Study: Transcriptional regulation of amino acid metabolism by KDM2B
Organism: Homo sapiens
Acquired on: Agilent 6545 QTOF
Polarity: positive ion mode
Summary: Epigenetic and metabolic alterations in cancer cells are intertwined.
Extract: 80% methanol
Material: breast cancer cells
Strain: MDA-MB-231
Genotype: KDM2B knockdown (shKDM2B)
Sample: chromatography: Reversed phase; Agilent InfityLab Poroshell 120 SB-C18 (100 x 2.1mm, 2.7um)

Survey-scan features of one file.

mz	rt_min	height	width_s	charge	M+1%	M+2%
355.9540	1.49	1.7e5	5	-	-	-
289.9999	1.49	1.6e5	4	-	-	-
311.9819	1.49	1.6e5	4	-	-	-
304.1603	1.49	1.6e5	3	-	-	-
207.0428	1.50	1.4e6	3	-	-	-
229.0246	1.50	1.2e6	3	-	-	-
235.6333	1.50	1.9e5	3	-	-	-
217.0675	1.52	1.1e6	4	-	-	-
227.0631	1.52	4.0e5	4	-	-	-
198.7103	1.52	3.7e5	16	-	-	-
212.1122	1.52	3.3e5	6	-	-	-
361.1815	1.53	1.4e6	4	1	13	-
254.5884	1.53	5.7e5	5	-	-	-
218.0544	1.53	2.7e5	3	-	-	-
309.1106	1.53	2.6e5	4	-	-	-
277.9664	1.53	2.1e5	5	-	-	-
375.0570	1.53	1.7e5	3	-	-	-
530.1513	1.53	1.5e5	4	-	-	-
226.1039	1.54	1.2e6	5	-	-	-
196.0729	1.54	9.1e5	4	-	-	-
220.0081	1.54	7.7e5	5	-	-	-
301.1097	1.54	6.9e5	3	-	-	-
282.0083	1.54	5.5e5	4	-	-	-
257.1464	1.54	5.0e5	3	-	-	-
156.0417	1.54	3.0e5	3	-	-	-
222.0050	1.54	2.8e5	4	-	-	-
287.9954	1.54	2.3e5	3	-	-	-
167.0309	1.54	2.2e5	5	-	-	-
235.1641	1.55	1.5e6	3	1	12	-
190.9920	1.55	1.3e6	4	-	-	-
233.1126	1.55	1.2e6	5	-	-	-
426.9903	1.55	4.7e5	18	-	-	-
508.1703	1.55	4.0e5	4	1	26	-
322.1060	1.55	3.9e5	4	-	-	-
230.1130	1.55	3.5e5	6	-	-	-
155.0421	1.55	2.8e5	3	-	-	-
298.0239	1.55	2.4e5	5	-	-	-
725.1657	1.55	2.3e5	4	-	-	-
283.2626	1.55	2.2e5	11	-	-	-
625.0809	1.55	2.1e5	3	-	-	-
129.0544	1.55	2.1e5	16	-	-	-
248.1127	1.55	2.1e5	5	-	-	-
212.9738	1.55	2.0e5	5	-	-	-
310.9507	1.55	2.0e5	4	-	-	-
95.0163	1.55	1.8e5	3	-	-	-
255.0949	1.55	1.5e5	3	-	-	-
468.0286	1.56	6.1e5	4	-	-	-
267.0579	1.56	5.1e5	4	-	-	-
200.9319	1.56	5.0e5	7	-	-	-
245.0759	1.56	3.4e5	5	-	-	-
126.0548	1.56	3.1e5	51	-	-	-
192.1588	1.56	2.1e5	4	-	-	-
531.0931	1.56	1.9e5	3	-	-	-
269.0737	1.56	1.6e5	3	-	-	-
198.2085	1.57	1.5e6	14	-	-	-
695.1307	1.57	6.5e5	3	1	24	-
219.1332	1.57	6.1e5	4	-	-	-
190.1068	1.57	6.0e5	6	-	-	-
150.9685	1.57	5.9e5	19	-	-	-
490.0114	1.57	5.3e5	4	-	-	-
717.1148	1.57	4.9e5	3	1	27	-
590.0884	1.57	4.4e5	6	1	19	-
612.0698	1.57	3.1e5	5	-	-	-
386.0249	1.57	3.1e5	3	-	-	-
511.9926	1.57	3.0e5	4	-	-	-
739.0954	1.57	2.7e5	3	-	-	-
509.0055	1.57	2.6e5	14	1	34	-
460.0203	1.57	1.5e5	3	-	-	-
761.0778	1.57	1.5e5	3	-	-	-
360.0821	1.58	1.5e6	4	-	-	-
606.9179	1.58	7.0e5	14	1	18	-
164.0914	1.58	6.2e5	20	-	-	-
374.0415	1.58	4.7e5	6	-	-	-
306.1650	1.58	3.6e5	3	-	-	-
422.0356	1.58	3.3e5	13	-	-	-
405.0084	1.58	2.0e5	14	-	-	-
120.0654	1.60	1.2e6	52	-	-	-
178.0856	1.60	9.7e5	5	-	-	-
158.9637	1.60	7.0e5	6	-	-	-
227.0419	1.60	3.8e5	3	-	-	-
382.0647	1.60	2.9e5	3	-	-	-
376.0383	1.60	1.9e5	5	-	-	-
141.9583	1.60	1.8e5	8	-	-	-
412.0407	1.60	1.6e5	3	-	-	-
406.1443	1.60	1.5e5	3	-	-	-
175.0895	1.61	1.4e6	19	1	8	5
386.0461	1.61	1.2e6	3	-	-	-
234.1439	1.61	1.1e6	3	-	-	-
134.9961	1.61	3.4e5	9	-	-	-
288.1950	1.61	2.7e5	22	-	-	-
194.1171	1.61	2.4e5	7	-	-	-
592.9401	1.61	2.3e5	12	-	-	-
250.0789	1.61	1.8e5	3	-	-	-
464.3723	1.61	1.6e5	4	-	-	-
150.0545	1.62	1.2e6	3	-	-	-
228.0970	1.62	8.9e5	4	-	-	-
413.4165	1.62	8.1e5	125	-	-	-
132.9579	1.62	5.7e5	8	-	-	-
104.9634	1.62	3.1e5	14	-	-	-
287.2436	1.62	1.5e5	4	-	-	-
